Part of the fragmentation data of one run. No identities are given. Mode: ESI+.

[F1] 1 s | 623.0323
  peak_mz   Abund %
===================
  289.931         5
  290.916         5
  331.942        10
  333.939         4
  351.951         6
  353.946         4
  373.957         4
  393.962        21
  413.970        11
  415.965        10
  455.983        21
  457.980         7
  475.989        20
  477.985        30
  478.983         5
  540.004        94
  541.007        11
  558.014        32
  623.032       100

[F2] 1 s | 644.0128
  peak_mz   Abund %
===================
  312.211         5
  325.204       100
  326.207        33
  327.188        20
  327.219        76
  328.223        26
  329.198         6
  339.181        15
  341.198        66
  342.203        28
  343.172         8
  343.216        12
  344.217         6
  366.173         6
  602.022        10
  603.027         7
  622.015         6
  623.032         6
  644.011        54

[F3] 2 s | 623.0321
  peak_mz   Abund %
===================
  269.924         5
  289.929         8
  329.946         4
  331.944        12
  351.950         7
  353.943         5
  373.954         5
  393.964        20
  395.958         5
  413.970        13
  415.964        12
  455.983        20
  457.978         6
  475.990        23
  477.985        36
  478.985         4
  540.004        87
  541.004        11
  558.017        29
  623.032       100

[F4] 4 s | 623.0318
  peak_mz   Abund %
===================
  269.920         4
  287.935         4
  289.930         4
  290.914         4
  329.947         4
  331.943         9
  351.951         6
  373.956         4
  393.962        18
  395.959         4
  413.970        10
  415.966         9
  455.983        16
  457.979         5
  475.990        20
  477.984        30
  478.984         4
  540.003        85
  541.006        10
  558.015        27
  623.032       100

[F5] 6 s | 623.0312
  peak_mz   Abund %
===================
  269.921         4
  289.929         7
  329.945         4
  331.943        12
  333.938         4
  351.950         8
  353.947         4
  373.957         4
  393.963        21
  413.971        13
  415.966        12
  455.983        17
  457.980         6
  475.990        21
  477.985        32
  478.986         4
  540.004        91
  541.007         9
  558.016        32
  623.032       100

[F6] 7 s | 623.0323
  peak_mz   Abund %
===================
  269.922         4
  289.932         6
  331.942        11
  351.951         8
  373.956         5
  393.964        21
  413.969        14
  415.967        15
  455.985        19
  457.978         6
  475.990        23
  477.985        39
  478.982         5
  540.004        97
  541.005        11
  558.015        31
  623.033       100

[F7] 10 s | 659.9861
  peak_mz   Abund %
===================
  323.184         4
  325.199        10
  327.216         8
  339.143         6
  339.181        17
  340.184         7
  341.198       100
  342.202        31
  343.181        11
  343.216        29
  344.214         7
  345.229         7
  355.180         8
  355.214         9
  356.178         4
  357.153         6
  357.197        19
  358.198         8
  359.199         5
  361.220         8

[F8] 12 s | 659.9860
  peak_mz   Abund %
===================
  138.062         8
  301.137         4
  325.202        13
  327.214         6
  328.220         5
  339.184        22
  340.185        13
  341.201       100
  342.201        27
  343.179        14
  343.214        32
  344.225         5
  345.231        17
  346.228         6
  355.180        13
  355.215        16
  357.199        25
  358.198         5
  359.209        11
  360.249         5
  415.113         4
  454.983         5
  622.033         6

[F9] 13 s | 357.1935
  peak_mz   Abund %
===================
  138.944         4
  144.956         4
  154.062         5
  154.943         8
  162.969         9
  172.954         6
  182.940        50
  183.941        13
  184.938        11
  190.966        16
  191.969         3
  197.107         3
  200.953        53
  201.953        11
  202.950         9
  216.932         4
  218.964       100
  219.966        32
  220.964        21
  234.942         3
  241.980         3
  296.929         6
  298.929         3
  314.941         7
  315.944         3
  332.953        14
  333.954         5
  334.953         4

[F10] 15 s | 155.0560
  peak_mz   Abund %
===================
   68.011         3
   95.027        19
  109.045       100
  110.052        62
  111.058         7
  137.044        10
  155.056        45

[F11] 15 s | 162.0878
  peak_mz   Abund %
===================
   58.027         2
   60.042         2
   60.989         1
   70.027         1
   70.974         1
   82.029         1
   83.037         1
   84.993         6
   88.041         3
   98.064         3
  100.044         1
  102.059        23
  103.008         5
  103.030         1
  114.060        10
  115.066         2
  116.018         2
  116.077        17
  117.081         1
  118.056         3
  119.958         1
  130.058         1
  134.014         1
  160.013         1
  160.072        30
  162.088       100

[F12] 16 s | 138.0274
  peak_mz   Abund %
===================
   65.000         3
   77.997        19
   79.005         8
   80.012         2
   92.016        32
   93.023        18
   94.031        52
   95.036         4
   96.011        13
  110.029        12
  119.005         2
  124.010         1
  125.018         2
  136.012         3
  138.028       100

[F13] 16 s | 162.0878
  peak_mz   Abund %
===================
   58.026         2
   60.040         1
   70.029         1
   72.044         1
   82.029         2
   83.037         6
   84.044         1
   84.993         7
   88.005         1
   88.041         2
   98.063         6
   99.068         1
  100.043         1
  101.027         1
  102.059        18
  103.006         9
  103.031         1
  103.062         2
  114.061        12
  115.033         1
  115.065         2
  116.076        18
  130.057         2
  142.061         2
  144.077         1
  160.072        37
  162.088       100

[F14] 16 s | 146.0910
  peak_mz   Abund %
===================
   70.026         3
   84.045         4
   85.055         5
   86.025         5
   87.009         3
  100.080         3
  101.013         3
  128.043        14
  129.048         2
  144.075       100
  146.091        69

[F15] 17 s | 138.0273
  peak_mz   Abund %
===================
   65.000         5
   67.015         2
   77.997        28
   79.005         6
   80.013         2
   91.990         1
   92.015        35
   93.023        19
   94.006         1
   94.031        51
   95.035         6
   96.011        17
  105.997         2
  110.003         2
  110.028        12
  111.033         1
  119.005         4
  124.009         1
  125.018         3
  136.012         4
  138.027       100

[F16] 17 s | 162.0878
  peak_mz   Abund %
===================
   58.026         5
   72.008         2
   82.030         3
   83.037        11
   84.045         3
   84.994         5
   85.016         2
   85.053         8
   86.025         3
   88.040         3
   98.063        13
  100.041         3
  102.059        20
  103.008         8
  103.061         2
  104.013         2
  114.060        13
  114.097         4
  116.077        17
  117.024         2
  117.080         4
  127.033         2
  130.059         2
  132.052         3
  144.052         3
  160.072        43
  160.110         3
  162.088       100

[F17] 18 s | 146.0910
  peak_mz   Abund %
===================
   82.029         3
   83.035         2
   84.046         6
   85.056         4
   90.012         2
   91.020         4
   98.061         3
  100.044         2
  100.080         3
  101.016         4
  102.063         2
  105.039         3
  111.992         2
  112.998         9
  114.026         7
  115.022         3
  117.030         2
  118.029         3
  128.042         9
  128.079         3
  130.052         3
  143.047         4
  144.023         3
  144.075       100
  146.091        41

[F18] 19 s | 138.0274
  peak_mz   Abund %
===================
   65.000         4
   66.007         1
   77.997        25
   79.005        10
   80.013         2
   92.016        27
   93.023        19
   94.031        57
   95.034         4
   96.011        15
   97.015         2
  110.004         1
  110.028        12
  119.006         2
  125.019         1
  136.012         3
  138.027       100

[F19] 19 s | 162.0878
  peak_mz   Abund %
===================
   91.020         5
   98.063         5
  102.059         9
  103.006         3
  103.022         4
  114.061         9
  115.024        19
  116.030         4
  116.076         6
  117.039        20
  127.025         4
  128.022         4
  143.046        34
  144.054       100
  145.056         9
  155.035         9
  160.071        19
  162.088        38

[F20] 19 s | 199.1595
  peak_mz   Abund %
===================
   70.028         4
   80.997         4
   82.028         3
   84.045         7
   95.016         4
   95.052         4
   96.056         3
   99.060         8
  100.043       100
  100.079        23
  101.046         7
  105.038         5
  106.032         4
  109.035         5
  113.027         3
  115.025         3
  122.031         3
  138.029        11
  140.083         3
  141.074         3
  142.049         3
  144.056         3
  146.039         3
  147.021         3
  154.096         4
  183.096         3
  197.141         4
  199.159        13

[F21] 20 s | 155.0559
  peak_mz   Abund %
===================
   68.011         4
   95.027        18
  109.045       100
  110.052        56
  111.058         7
  137.043        10
  155.056        37

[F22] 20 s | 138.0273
  peak_mz   Abund %
===================
   65.001         4
   77.997        32
   79.004         9
   92.016        32
   93.023        19
   94.032        65
   95.035         9
   96.011        15
   97.044         2
  110.003         2
  110.029        16
  119.005         3
  120.015         2
  121.058         2
  124.010         2
  125.018         2
  136.011         3
  138.027       100

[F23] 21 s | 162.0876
  peak_mz   Abund %
===================
   72.009         2
   83.037         3
   84.994        11
   88.040         4
   91.020         3
   94.031         8
   98.064         9
  102.059        16
  103.005        10
  103.027         3
  105.036         7
  114.062         8
  115.024         7
  115.064         5
  116.030         3
  116.076        18
  117.036        11
  118.037         4
  127.025         4
  128.035         4
  129.036         4
  142.031         3
  143.046        25
  144.054        44
  145.055         5
  155.035         4
  160.073        37
  162.088       100

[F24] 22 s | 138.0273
  peak_mz   Abund %
===================
   65.000         5
   66.008         3
   67.014         1
   77.001         2
   77.997        28
   79.004         6
   80.012         5
   92.015        38
   93.022        22
   94.032        51
   95.034         5
   96.011        19
   97.017         2
   97.042         1
   99.993         1
  106.000         1
  110.002         1
  110.028        12
  119.006         4
  120.052         1
  121.058         2
  125.019         2
  136.010         2
  136.035         2
  138.028       100

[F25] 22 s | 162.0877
  peak_mz   Abund %
===================
   65.001         4
   77.004         4
   83.038         5
   88.041         6
   91.021         9
   98.062        13
   99.067         6
   99.991         4
  100.044         9
  102.059        22
  103.007        11
  105.038         6
  112.977         5
  114.061        23
  115.026        14
  116.077        37
  117.035         4
  117.999         4
  118.056         5
  119.055         5
  128.030         8
  132.015         7
  143.046         8
  144.054        32
  145.040         5
  145.057         6
  160.072        41
  162.088       100

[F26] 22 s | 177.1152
  peak_mz   Abund %
===================
   77.001         5
   79.017        20
   88.987         2
   91.019         4
  103.022        27
  105.014         3
  105.038       100
  106.041         7
  117.026         3
  120.051         3
  121.059         5
  129.080         2
  134.059         2
  135.064         6
  147.949         6
  149.949         3
  175.094         3
  177.115        18

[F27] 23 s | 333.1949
  peak_mz   Abund %
===================
   91.020        36
   93.036        57
   95.052        41
  105.038        68
  107.053        52
  109.034        79
  119.055        59
  121.036        41
  123.052        39
  131.057        69
  133.073        71
  135.053       100
  143.058        61
  145.075        72
  147.054        64
  147.090        44
  149.070        61
  157.076        60
  159.055        58
  159.093        54
  161.071        82
  169.078        38
  171.092        40
  173.073        49
  175.089        89
  183.094        41
  187.091        42
  189.106        40

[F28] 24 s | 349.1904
  peak_mz   Abund %
===================
   93.036        49
   95.016        55
  105.038        70
  107.054        64
  109.033        65
  119.056        87
  121.035        65
  121.059        50
  131.057        90
  133.073        71
  135.053       100
  143.059        69
  145.075        91
  147.054        67
  147.090        44
  149.070        99
  157.077        69
  159.056        73
  159.092        49
  161.071        80
  165.068        49
  169.077        49
  171.093        63
  173.073        63
  175.089        70
  183.094        51
  187.090        44
  195.095        47

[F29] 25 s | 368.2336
  peak_mz   Abund %
===================
   93.036         6
   95.052         5
  105.037         6
  107.054         9
  109.033        11
  119.056        12
  121.035         6
  121.072         6
  123.051        11
  131.057         8
  133.073        11
  135.053        10
  139.048         7
  145.075        11
  147.055         8
  147.090         7
  149.070         9
  151.050         6
  157.076         8
  159.090         8
  161.072        11
  165.068         7
  167.082         7
  171.093         8
  175.089         8
  177.068         6
  187.089         7
  368.234       100

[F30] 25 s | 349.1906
  peak_mz   Abund %
===================
   93.036        41
   95.016        47
  105.038        89
  107.054        51
  109.034        84
  119.056       100
  121.035        44
  123.050        44
  131.057        78
  133.073        79
  135.053        69
  142.050        43
  143.058        73
  145.074        80
  147.055        86
  149.070        77
  153.065        40
  157.076        73
  159.056        61
  159.092        62
  161.071        73
  165.067        42
  169.077        45
  171.094        58
  173.073        55
  175.089        64
  197.111        47
  199.091        47

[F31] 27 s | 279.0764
  peak_mz   Abund %
===================
   92.016        31
   93.022         3
   95.027         4
  107.027         2
  108.013        58
  109.016         4
  110.028         3
  122.042        10
  123.049         4
  124.058       100
  125.043         3
  125.060         6
  155.986        47
  156.988         3
  186.011        35
  187.013         2
  204.023        53
  205.025         4
  213.094        19
  214.097         2
  279.077        12

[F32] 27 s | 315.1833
  peak_mz   Abund %
===================
   91.020        53
   95.016        45
  105.038        58
  107.054        71
  109.034        62
  119.055        78
  129.041        40
  131.057        61
  133.073        85
  135.053        82
  143.059        60
  145.074        84
  147.053        54
  147.090        39
  149.070        81
  155.060        47
  157.076       100
  159.055        82
  159.092        69
  161.071        80
  169.077        46
  171.094        55
  173.072        53
  175.088        49
  183.093        46
  187.091        49
  197.074        38
  197.111        41

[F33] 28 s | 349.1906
  peak_mz   Abund %
===================
   93.036        52
  105.038        85
  107.054        63
  109.033        65
  119.055        79
  121.035        66
  123.051        64
  131.058        81
  133.073        56
  135.053        85
  137.068        43
  143.059        82
  145.075        85
  147.054        67
  149.070       100
  155.061        49
  157.076        83
  159.056        65
  159.092        64
  161.071        81
  163.051        46
  165.067        51
  169.077        59
  171.093        66
  173.073        72
  175.088        74
  183.095        59
  185.073        51

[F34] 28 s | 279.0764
  peak_mz   Abund %
===================
   65.000         3
   92.015        34
   93.021         3
   95.027         6
  107.027         2
  108.013        61
  109.017         5
  110.029         4
  122.042        12
  123.050         5
  124.058       100
  125.044         3
  125.060         6
  155.986        44
  156.989         4
  186.011        31
  187.012         2
  204.023        45
  205.026         3
  206.021         2
  213.094        19
  214.097         2
  279.077        10

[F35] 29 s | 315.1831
  peak_mz   Abund %
===================
   91.020        50
   93.035        38
  105.038        77
  107.054        53
  109.033        44
  119.056        78
  129.041        40
  131.058        64
  133.073        81
  135.053        68
  143.058        65
  145.075        91
  147.053        55
  147.091        42
  149.070        51
  155.060        38
  156.066        48
  157.076        75
  159.056        60
  159.092        60
  161.072       100
  169.076        42
  171.093        47
  173.073        64
  173.108        46
  181.077        40
  187.089        48
  195.095        41

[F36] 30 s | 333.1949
  peak_mz   Abund %
===================
   83.014        51
  105.038        81
  107.053        56
  109.034        76
  119.056        91
  121.035        48
  123.051        48
  127.046       100
  131.058        57
  133.073        53
  135.052        80
  143.059        70
  145.075        78
  147.054        56
  147.090        41
  149.069        66
  157.076        81
  159.055        65
  159.092        57
  161.072        93
  163.049        64
  163.087        40
  169.077        48
  171.093        48
  173.072        67
  175.088        81
  183.095        43
  187.090        52

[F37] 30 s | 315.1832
  peak_mz   Abund %
===================
   93.036        40
  105.038        95
  107.053        89
  109.034        48
  119.056       100
  123.050        42
  131.057        76
  133.073        58
  135.052        82
  143.059        67
  145.074        80
  147.054        62
  147.091        54
  149.069        49
  155.061        47
  157.076        94
  159.055        97
  159.092        63
  161.072        95
  169.077        50
  171.092        55
  173.073        88
  173.109        39
  175.089        67
  183.094        57
  185.073        36
  187.089        46
  197.113        57

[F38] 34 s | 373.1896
  peak_mz   Abund %
===================
   81.033         3
   93.036         3
   99.010         3
  105.038         3
  119.056         7
  123.051         3
  131.057         6
  133.073         3
  135.052         3
  143.058         3
  145.075         5
  147.055         4
  153.065         4
  155.060         3
  157.076         4
  159.056         4
  159.091         7
  161.073         4
  169.078         5
  171.093         3
  173.074         4
  195.095         4
  199.093         3
  205.074         3
  355.182         5
  357.155         3
  371.173         4
  373.189       100

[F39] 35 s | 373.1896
  peak_mz   Abund %
===================
   95.051         2
  105.039         5
  107.053         3
  109.034         2
  119.055         5
  121.033         3
  123.052         3
  133.074         2
  135.052         3
  143.059         2
  145.072         3
  147.053         4
  149.070         4
  155.061         2
  159.054         2
  159.092         3
  163.087         2
  169.079         2
  171.093         3
  173.073         2
  175.088         3
  183.095         2
  197.110         2
  325.124         5
  355.179         5
  357.158         3
  371.175         5
  373.189       100

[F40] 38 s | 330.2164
  peak_mz   Abund %
===================
   91.021        60
   93.036        48
  105.038        95
  107.054        63
  109.034        48
  119.055        96
  121.035        47
  121.071        49
  127.047        48
  131.057        70
  133.074        75
  135.053        90
  143.059        90
  145.074       100
  147.054        57
  149.070        64
  157.076        87
  159.056        64
  159.091        69
  161.071        83
  163.051        64
  169.078        70
  171.093        57
  173.073        56
  175.089        52
  177.067        49
  183.094        51
  187.090        55

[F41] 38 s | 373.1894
  peak_mz   Abund %
===================
   81.035         2
   88.082         1
   93.036         2
   95.052         2
  105.038         4
  119.056         2
  121.035         2
  123.051         2
  131.057         2
  135.052         2
  135.090         2
  137.068         2
  143.060         3
  145.075         3
  149.069         2
  157.078         3
  159.094         2
  161.071         2
  163.089         2
  173.071         2
  181.073         1
  191.084         2
  195.096         2
  249.129         1
  355.178         3
  357.157         2
  371.174        18
  373.190       100

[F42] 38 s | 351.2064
  peak_mz   Abund %
===================
   93.037        58
  105.038        77
  107.054        75
  109.034        59
  119.055        82
  121.035        42
  121.071        49
  123.051        63
  131.058        67
  133.073        80
  135.052        87
  137.069        40
  143.058        62
  145.075        78
  147.054        55
  149.070        91
  155.060        37
  157.076       100
  159.055        48
  159.092        61
  161.071        77
  165.067        40
  167.046        40
  171.094        58
  173.072        52
  175.088        75
  187.090        38
  315.183        40

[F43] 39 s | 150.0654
  peak_mz   Abund %
===================
   77.003         9
   79.018        21
   80.021         2
   95.016        10
  103.022        46
  104.026         3
  105.013         8
  105.038       100
  106.041        10

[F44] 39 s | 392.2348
  peak_mz   Abund %
===================
  105.038        26
  107.054        19
  119.055        25
  131.057        16
  133.073        24
  135.052        16
  143.059        20
  145.074        30
  147.053        23
  149.072        17
  157.075        21
  159.055        17
  159.091        17
  161.071        18
  162.042        17
  163.050        22
  164.022        16
  169.078        17
  173.074        22
  175.052        25
  332.211        28
  346.191       100
  347.193        22
  373.153        37
  373.189        18
  389.185        22
  390.188        39
  390.255        33

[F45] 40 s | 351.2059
  peak_mz   Abund %
===================
   93.036        65
   95.016        42
   95.052        44
  105.038        92
  107.054        91
  109.033        64
  119.056        94
  121.035        54
  121.072        57
  123.051        78
  131.057        84
  133.073        74
  135.052        86
  137.069        42
  143.058        51
  145.075        91
  147.054        62
  147.091        54
  149.070        96
  157.077       100
  159.055        47
  159.092        78
  161.071        75
  167.047        62
  171.093        65
  173.072        61
  175.088        65
  187.090        42

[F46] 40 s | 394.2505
  peak_mz   Abund %
===================
   93.035        36
  105.038        36
  107.053        39
  109.032        29
  119.056        47
  121.071        30
  131.057        35
  133.073        37
  135.053        46
  143.059        44
  145.075        45
  147.053        44
  147.090        35
  149.070        32
  151.049        29
  157.077        36
  159.054        41
  159.092        48
  161.070        36
  169.078        39
  171.093        38
  175.089        33
  346.192        69
  375.203        31
  391.199        63
  392.205       100
  392.268        54
  394.245        50

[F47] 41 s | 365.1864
  peak_mz   Abund %
===================
   95.052        57
  105.038        75
  107.054        56
  109.033        67
  119.056        93
  121.034        54
  121.072        52
  123.052        77
  131.057        83
  133.072        83
  135.052        78
  143.059        54
  145.074        99
  147.054        83
  147.090        54
  149.071       100
  157.076        80
  159.055        81
  159.092        65
  161.072        73
  163.051        98
  171.092        66
  173.073        71
  175.087        51
  177.068        89
  183.094        53
  195.097        65
  365.183        58

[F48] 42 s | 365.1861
  peak_mz   Abund %
===================
   93.036        51
   95.052        45
  105.038        70
  107.054        62
  109.033        67
  119.056        85
  123.051        46
  131.057        64
  133.072        55
  135.053       100
  143.058        79
  145.074        83
  147.055        78
  149.070        85
  151.049        51
  157.076        61
  159.055        81
  159.092        42
  161.071        76
  163.052        71
  165.066        49
  169.076        41
  171.092        60
  173.074        58
  175.088        67
  177.068        43
  185.073        40
  365.185        62

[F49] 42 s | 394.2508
  peak_mz   Abund %
===================
   93.036        39
  105.037        38
  107.054        47
  109.034        72
  119.057        57
  121.071        29
  123.052        43
  131.058        34
  133.074        63
  135.053        44
  145.074        91
  147.055        35
  149.070        44
  157.076        57
  159.057        29
  159.092        48
  161.072        58
  163.087        30
  169.077        40
  173.073        54
  175.052        39
  185.073        31
  185.110        36
  187.087        30
  391.201        34
  392.204       100
  392.268        41
  394.255        49

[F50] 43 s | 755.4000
  peak_mz   Abund %
===================
  357.158         3
  358.167         4
  359.171         2
  371.175        14
  372.181        13
  373.189        56
  374.194        14
  375.172         6
  375.204         9
  377.184         5
  385.154         3
  387.171        24
  388.173         7
  389.185       100
  390.189        22
  390.252         3
  391.201        37
  392.205         7
  393.181         4
  393.215         6
  403.167        17
  404.170         5
  405.181        44
  406.186         9
  407.196        34
  408.199         6
  409.174         4
  409.209         4

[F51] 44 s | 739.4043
  peak_mz   Abund %
===================
  371.174        14
  372.180         7
  373.190       100
  374.193        21
  375.170         7
  375.203        14
  376.208         2
  377.185         5
  377.217         3
  387.169        19
  388.173         5
  389.185        69
  390.188        16
  391.201        29
  392.204         6
  393.184         3
  393.214         4
  405.178         3

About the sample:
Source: Sarcophyton trocheliophorum
Acquired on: maXis
Material: soft coral tissue, dried
Method: C18 reverse phase, ESI positive, maXis
Extract: dichloromethane-methanol (1:1)
Latitude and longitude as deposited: 7.31 N, 134.52 E
Study: Sarcophyton coral samples from Palau
